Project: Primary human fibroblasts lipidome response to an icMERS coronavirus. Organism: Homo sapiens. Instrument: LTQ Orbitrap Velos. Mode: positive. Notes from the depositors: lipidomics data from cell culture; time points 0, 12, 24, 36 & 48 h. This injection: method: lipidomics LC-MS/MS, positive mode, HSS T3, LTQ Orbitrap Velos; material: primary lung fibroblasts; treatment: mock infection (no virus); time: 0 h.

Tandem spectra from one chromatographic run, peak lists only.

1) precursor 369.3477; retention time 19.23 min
> 50 % | 351.312
10–50 % | 106.143; 243.203; 247.209; 308.350; 313.292; 323.243; 327.228; 352.306
≤ 10 % | 107.073; 149.066; 161.133; 183.175; 232.162; 242.176; 250.231; 255.119; 269.200; 281.150; 284.014; 287.000; 295.284; 309.311; 311.315; 328.136; 333.319; 341.399; 353.236

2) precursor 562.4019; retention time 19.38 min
> 50 % | 544.549
10–50 % | 185.957; 209.075; 293.292; 329.049; 371.407; 372.445; 392.284; 424.326; 433.345; 440.521; 445.299; 448.402; 461.426; 463.473; 475.421; 476.445; 499.080; 500.673; 503.303; 504.573; 509.039; 517.421; 520.523; 523.386; 526.465; 543.631; 545.422

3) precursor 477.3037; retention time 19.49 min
> 50 % | 364.175; 365.178
10–50 % | 102.127; 307.109; 308.113; 309.115; 363.172
≤ 10 % | 106.050; 170.963; 200.147; 251.050; 252.052; 339.893; 420.233; 421.240; 465.851

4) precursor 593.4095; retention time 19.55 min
> 50 % | 535.415
10–50 % | 533.547; 534.543; 545.368; 575.470; 576.472
≤ 10 % | 221.148; 256.025; 352.236; 373.199; 409.444; 411.456; 421.752; 423.441; 433.423; 457.434; 481.511; 490.400; 508.360; 516.548; 517.716; 519.499; 536.353; 548.669; 558.509; 559.630; 584.262; 585.601

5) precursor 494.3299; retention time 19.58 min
> 50 % | 476.385; 477.317
10–50 % | 439.320; 449.416
≤ 10 % | 184.117; 207.209; 233.225; 237.115; 249.281; 314.319; 329.241; 340.199; 378.422; 410.183; 413.182; 418.467; 420.447; 421.379; 431.256; 434.281; 436.411; 437.422; 438.445; 452.319; 474.545; 475.451; 482.139; 485.929

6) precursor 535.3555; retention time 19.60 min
> 50 % | 475.375
10–50 % | 477.457; 503.285; 517.457; 518.297; 519.171; 527.078
≤ 10 % | 173.040; 222.006; 281.160; 381.336; 393.133; 403.289; 405.261; 415.269; 417.340; 419.267; 433.170; 451.093; 455.478; 456.421; 459.532; 473.560; 476.391; 489.435; 490.514; 491.399; 500.425

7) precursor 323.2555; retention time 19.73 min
> 50 % | 305.303
10–50 % | 96.948; 265.261; 267.300; 287.350
≤ 10 % | 123.113; 137.092; 149.110; 151.079; 163.194; 165.157; 179.078; 191.150; 207.234; 211.239; 219.233; 221.132; 231.253; 239.247; 245.207; 247.257; 253.177; 263.276; 268.274; 281.249; 282.104; 295.191; 306.275

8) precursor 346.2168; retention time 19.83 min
> 50 % | 207.115; 311.255; 328.359
10–50 % | 188.226; 233.250; 329.376
≤ 10 % | 117.135; 127.129; 155.918; 192.176; 204.212; 207.809; 216.174; 217.260; 223.280; 224.185; 234.238; 246.104; 249.295; 255.125; 261.265; 267.234; 288.280; 294.340; 305.160; 318.300; 327.320; 330.352

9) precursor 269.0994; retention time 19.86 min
> 50 % | 233.222; 251.201
10–50 % | 109.069; 123.166; 149.170; 167.166
≤ 10 % | 81.059; 83.046; 84.940; 95.102; 99.093; 107.116; 111.143; 121.104; 125.080; 129.051; 137.116; 141.126; 155.159; 163.113; 165.079; 177.127; 185.195; 205.208; 211.264; 212.950; 237.273; 252.175

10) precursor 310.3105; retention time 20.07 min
> 50 % | 198.146; 212.182; 226.255; 240.204; 254.252
10–50 % | 72.088; 111.140; 135.017; 156.091; 170.108; 184.076; 253.232; 292.255; 293.296; 310.306
≤ 10 % | 83.079; 97.093; 109.132; 142.122; 161.212; 167.170; 236.814; 241.284; 250.224; 251.290; 265.234; 275.292; 283.340

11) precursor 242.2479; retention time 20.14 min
> 50 % | 224.138
10–50 % | 129.148; 140.178; 171.115; 183.225; 186.089; 196.116; 222.203; 225.062
≤ 10 % | 100.094; 109.117; 111.092; 125.112; 130.079; 135.106; 136.169; 155.083; 158.065; 168.155; 200.187; 207.034; 209.196; 214.238; 223.160

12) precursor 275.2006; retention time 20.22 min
> 50 % | 257.219
10–50 % | 107.132; 135.010; 149.048; 177.048; 191.128; 201.063; 205.220; 217.180; 219.144
≤ 10 % | 97.111; 109.130; 137.140; 151.155; 153.157; 163.141; 175.126; 178.110; 179.197; 203.245; 215.089; 218.243; 229.209; 231.212; 239.210; 243.170; 247.204; 258.201

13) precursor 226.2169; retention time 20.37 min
> 50 % | 208.100
10–50 % | 86.045; 166.133; 167.102; 168.159; 209.217
≤ 10 % | 55.048; 72.994; 97.110; 105.125; 113.051; 114.121; 123.141; 136.164; 137.157; 142.124; 150.156; 151.099; 152.036; 154.166; 155.201; 156.121; 169.106; 180.156; 184.137; 190.163; 192.204; 195.118

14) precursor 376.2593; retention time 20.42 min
> 50 % | 331.316; 358.295; 359.394
10–50 % | 116.035; 123.060; 137.101; 167.884; 177.170; 196.093; 198.219; 208.131; 218.259; 238.239; 246.240; 250.248; 254.213; 263.221; 280.117; 289.297; 293.310; 299.355; 303.309; 317.133; 319.293; 321.187; 334.261; 344.276; 345.285

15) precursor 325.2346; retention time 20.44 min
> 50 % | 298.317; 307.289
10–50 % | 123.074; 171.137; 205.148; 265.200; 283.304; 289.322; 308.246
≤ 10 % | 97.119; 109.020; 114.121; 137.178; 141.040; 151.142; 163.197; 165.156; 183.088; 213.063; 251.270; 253.183; 255.226; 266.227; 267.242; 268.307; 269.284; 297.285; 306.319

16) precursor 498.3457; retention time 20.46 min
> 50 % | 480.433
10–50 % | 184.013; 437.284
≤ 10 % | 104.061; 105.145; 184.986; 186.086; 322.186; 377.945; 413.339; 421.467; 435.472; 438.275; 440.366; 453.426; 463.378; 466.428; 478.470; 479.540; 481.481; 490.169

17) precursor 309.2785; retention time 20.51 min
> 50 % | 309.276
10–50 % | 95.085; 109.101; 123.117; 165.164; 251.238; 267.268; 291.270
≤ 10 % | 111.116; 121.101; 128.954; 137.095; 137.133; 139.018; 149.134; 151.147; 163.147; 209.158; 231.116; 233.227; 239.201; 291.228

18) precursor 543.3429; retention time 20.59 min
> 50 % | 485.357; 526.467
10–50 % | 480.444; 483.344; 495.324; 496.377; 497.471; 498.586; 499.788; 508.516; 525.512; 534.891
≤ 10 % | 263.230; 322.349; 341.657; 360.350; 417.156; 440.360; 441.370; 453.245; 455.371; 457.109; 458.375; 463.224; 482.364; 512.458; 527.197; 535.495

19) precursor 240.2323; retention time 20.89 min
> 50 % | 100.096; 222.270
10–50 % | 86.051; 150.068; 155.021; 168.112; 169.081; 180.199; 181.179; 182.188; 194.213; 195.121; 198.164; 207.172; 223.184; 225.127
≤ 10 % | 58.019; 127.066; 134.077; 142.140; 152.068; 153.075; 164.085; 166.200; 171.184; 177.094; 196.161; 220.062

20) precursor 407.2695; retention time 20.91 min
> 50 % | 389.380
10–50 % | 149.122; 239.212; 285.305; 305.371; 333.249; 335.290; 347.347; 349.366; 351.324; 365.216
≤ 10 % | 123.104; 133.151; 151.074; 163.131; 219.263; 237.274; 243.147; 263.261; 291.262; 295.231; 342.769; 345.653; 363.358; 371.156; 372.356; 379.417; 390.396

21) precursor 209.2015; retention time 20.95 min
> 50 % | 191.140
10–50 % | 123.098; 139.120; 149.057; 153.137; 165.104; 181.217; 192.132
≤ 10 % | 70.881; 93.100; 95.133; 99.051; 99.986; 121.138; 131.045; 135.084; 137.110; 151.073; 152.134; 163.143; 167.043; 167.990; 173.113; 183.206; 192.947; 195.048

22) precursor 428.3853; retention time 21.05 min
> 50 % | 318.945; 341.140; 365.335; 383.366
10–50 % | 269.315; 270.208; 309.323; 347.385; 358.986; 393.387; 410.341; 411.303
≤ 10 % | 110.975; 129.004; 185.023; 209.057; 272.052; 285.233; 287.167; 288.295; 325.406; 340.068; 368.245; 369.290; 371.308; 382.329; 402.977; 412.292

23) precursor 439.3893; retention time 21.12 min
> 50 % | 421.327; 422.464
10–50 % | 240.208; 351.399; 379.297; 383.256; 395.412
≤ 10 % | 177.043; 207.160; 225.179; 239.190; 269.297; 279.352; 281.178; 285.216; 291.212; 307.199; 317.323; 323.303; 335.164; 337.223; 353.210; 354.991; 365.444; 393.232; 394.392; 403.270; 431.293

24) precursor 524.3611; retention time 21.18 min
> 50 % | 506.378
10–50 % | 184.002; 463.271
≤ 10 % | 167.964; 185.049; 186.038; 339.256; 439.125; 461.467; 464.285; 466.413; 479.422; 504.351; 507.342

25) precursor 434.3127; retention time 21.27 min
> 50 % | 376.398; 416.484; 417.318
10–50 % | 211.041; 219.207; 296.299; 320.995; 322.292; 322.964; 325.055; 375.291; 377.392; 388.323; 389.440; 390.357; 415.699; 418.439
≤ 10 % | 142.177; 173.086; 214.217; 223.053; 253.159; 276.294; 309.311; 355.296; 357.257; 378.345; 398.391

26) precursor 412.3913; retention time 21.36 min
> 50 % | 367.335; 394.438; 395.346
10–50 % | 300.257; 301.194; 309.379; 326.904; 335.293; 348.418; 349.366; 352.336; 356.256; 366.359; 369.272; 370.258; 403.313; 404.056; 412.391
≤ 10 % | 242.116; 255.242; 269.167; 284.026; 317.131; 321.257; 350.334; 368.143; 377.442; 393.729

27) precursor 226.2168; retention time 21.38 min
> 50 % | 208.176
10–50 % | 72.066; 100.049; 155.123; 166.105; 167.070; 191.222; 209.131
≤ 10 % | 105.062; 114.022; 127.091; 128.979; 136.159; 138.105; 140.086; 142.170; 150.003; 154.150; 157.052; 168.088; 169.163; 175.086; 180.162; 183.108; 185.059; 190.060; 193.141; 210.005

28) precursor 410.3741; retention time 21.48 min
> 50 % | 350.336
10–50 % | 352.393; 392.381; 393.360
≤ 10 % | 130.124; 140.102; 148.112; 198.172; 240.246; 252.310; 282.343; 285.217; 307.316; 309.349; 310.311; 327.299; 347.267; 351.286; 353.371; 364.277; 365.319; 368.408; 369.200; 374.344; 378.420; 391.718

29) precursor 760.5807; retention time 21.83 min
> 50 % | 743.700
10–50 % | 184.002; 742.790
≤ 10 % | 177.163; 221.051; 265.195; 281.155; 283.213; 285.353; 309.211; 353.354; 485.451; 504.211; 547.569; 575.682; 655.676; 678.359; 700.778; 726.737

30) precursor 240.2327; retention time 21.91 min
> 50 % | 85.918; 100.137; 181.183; 222.179; 223.189
10–50 % | 136.001; 139.064; 141.076; 152.176; 154.172; 155.110; 156.081; 169.186; 184.208; 195.134; 198.875; 204.188; 207.058; 208.170
≤ 10 % | 54.999; 99.090; 145.145; 150.146; 168.163; 196.196; 205.194; 212.157; 216.923

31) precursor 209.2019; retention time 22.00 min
> 50 % | 191.136
10–50 % | 149.114; 153.128; 182.229
≤ 10 % | 55.080; 98.963; 105.008; 111.123; 121.099; 123.114; 130.999; 137.116; 139.150; 150.087; 165.026; 167.149; 168.180; 191.891; 193.155

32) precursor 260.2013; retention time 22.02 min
> 50 % | 242.198; 243.261
10–50 % | 109.010; 124.160; 136.010; 149.104; 174.132; 183.023; 190.225; 202.176; 215.243; 216.159; 224.199; 233.146; 245.181
≤ 10 % | 85.075; 130.172; 135.112; 139.034; 145.185; 162.162; 189.092; 191.206; 200.125; 217.092; 217.953; 219.009; 247.112

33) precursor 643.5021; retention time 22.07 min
> 50 % | 643.502
10–50 % | 445.316; 531.376; 557.440
≤ 10 % | 140.108; 377.254; 378.259; 402.258; 458.327; 475.313; 489.379; 501.377; 514.387; 570.447; 571.452; 587.439

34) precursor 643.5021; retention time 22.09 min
> 50 % | 531.468
10–50 % | 445.390; 557.555
≤ 10 % | 377.286; 378.286; 475.417; 489.537; 490.544; 501.500; 532.526; 613.667; 625.605; 626.600

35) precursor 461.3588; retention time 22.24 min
> 50 % | 348.287; 418.240
10–50 % | 117.968; 128.953; 140.143; 155.052; 272.188; 344.767; 415.370; 418.782; 429.376; 458.405

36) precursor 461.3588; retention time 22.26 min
> 50 % | 418.407; 443.473
10–50 % | 154.877; 289.253; 309.355; 348.420; 349.411; 374.280; 401.431; 403.449; 405.371; 416.335; 417.315; 419.392; 425.346; 444.427; 453.182
≤ 10 % | 137.159; 149.140; 239.134; 258.179; 260.218; 339.265; 347.157; 359.270; 387.260; 398.378; 426.447

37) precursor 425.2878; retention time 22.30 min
> 50 % | 407.407; 408.425
10–50 % | 293.348; 295.335; 303.372; 323.304; 347.223; 365.429; 367.423; 369.383; 380.445
≤ 10 % | 123.112; 135.002; 137.047; 213.155; 231.057; 239.173; 253.304; 285.231; 307.230; 311.263; 324.353; 336.314; 341.220; 343.254; 362.299; 389.418; 396.383

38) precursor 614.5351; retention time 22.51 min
> 50 % | 502.450
10–50 % | 460.426; 475.438; 503.432
≤ 10 % | 140.049; 363.265; 389.300; 476.547; 501.565; 542.652; 597.539; 599.465

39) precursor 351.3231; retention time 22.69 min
> 50 % | 239.152
10–50 % | 126.932; 333.386
≤ 10 % | 109.031; 191.106; 197.235; 240.180; 248.952; 251.270; 267.250; 277.268; 289.287; 291.137; 293.254; 295.187; 321.186; 334.295

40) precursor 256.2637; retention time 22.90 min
> 50 % | 196.193; 238.210
10–50 % | 195.100; 197.090; 237.084; 239.233
≤ 10 % | 80.920; 84.019; 85.108; 112.121; 114.092; 119.115; 130.131; 136.090; 147.031; 155.093; 163.200; 169.181; 172.081; 175.091; 181.227; 182.116; 186.152; 199.162; 201.167; 209.145; 214.146; 215.151

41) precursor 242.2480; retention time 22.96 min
> 50 % | 200.185; 224.128
10–50 % | 128.101; 171.061; 182.021; 183.108; 198.071; 200.825; 201.921; 225.276
≤ 10 % | 73.078; 99.950; 112.112; 116.094; 123.003; 126.120; 130.136; 141.068; 154.119; 156.113; 163.203; 174.917; 179.870; 184.185; 185.092; 187.020; 196.073; 237.025

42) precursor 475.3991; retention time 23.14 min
> 50 % | 363.343
10–50 % | 321.319; 460.449
≤ 10 % | 209.143; 322.351; 364.345; 403.446; 404.498; 419.387; 457.435; 461.492

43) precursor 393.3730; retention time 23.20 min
> 50 % | 375.384; 376.413
10–50 % | 109.067; 151.114; 357.398
≤ 10 % | 95.029; 123.076; 137.105; 149.165; 163.143; 165.122; 177.209; 189.159; 191.174; 193.218; 233.220; 243.300; 251.286; 265.231; 271.232; 281.220; 305.290; 333.268; 335.342; 337.305; 347.409; 349.363; 365.398

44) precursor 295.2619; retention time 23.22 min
> 50 % | 277.211
10–50 % | 95.064; 109.080; 111.084; 123.088; 137.113; 151.130; 181.209; 193.138; 225.210; 239.134; 253.303; 259.271
≤ 10 % | 83.071; 125.145; 141.046; 165.120; 179.094; 183.144; 207.122; 209.218; 211.179; 219.250; 235.075; 249.261; 263.316; 267.305; 278.179

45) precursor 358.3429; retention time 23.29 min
> 50 % | 280.299; 297.297; 302.188; 303.080; 316.229
10–50 % | 97.088; 122.891; 203.260; 224.912; 259.092; 282.093; 284.179; 298.313

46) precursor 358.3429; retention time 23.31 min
> 50 % | 340.372
10–50 % | 297.303; 302.286; 303.202; 313.321; 341.326
≤ 10 % | 156.166; 178.858; 186.216; 195.080; 200.235; 229.289; 237.208; 241.232; 247.214; 263.195; 270.233; 273.126; 275.256; 284.931; 288.230; 295.099; 299.226; 300.253; 314.352; 326.343; 330.389; 349.263

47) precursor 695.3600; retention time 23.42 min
> 50 % | 651.147; 677.525
10–50 % | 184.161; 395.352; 421.446; 487.199; 492.824; 507.387; 510.573; 522.434; 541.406; 571.688; 611.140; 613.320; 616.430; 617.633; 621.554; 632.293; 633.506; 635.514; 636.281; 637.550; 652.272; 661.460; 676.741; 678.722; 684.304; 687.532

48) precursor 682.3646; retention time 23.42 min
> 50 % | 581.243
10–50 % | 525.180; 637.305
≤ 10 % | 393.087

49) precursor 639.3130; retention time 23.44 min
> 50 % | 583.248
10–50 % | 526.184; 527.186; 582.246; 639.311
≤ 10 % | 337.024; 338.027; 339.028; 393.086; 394.090; 395.092; 470.122; 471.124; 510.370; 525.180; 581.251

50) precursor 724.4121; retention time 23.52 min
> 50 % | 675.592; 690.566; 692.418; 706.666; 707.777
10–50 % | 313.938; 322.168; 364.309; 371.343; 419.504; 496.247; 547.070; 548.493; 576.647; 580.439; 588.505; 599.677; 632.902; 637.463; 639.138; 648.446; 650.543; 666.595; 679.693; 689.726; 705.752; 715.952; 716.800

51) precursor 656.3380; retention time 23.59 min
> 50 % | 376.260; 377.263; 611.423
10–50 % | 292.202; 293.206; 527.367
≤ 10 % | 96.912; 179.061; 251.889; 253.773; 332.715; 360.145; 453.141; 466.906; 505.717; 555.747
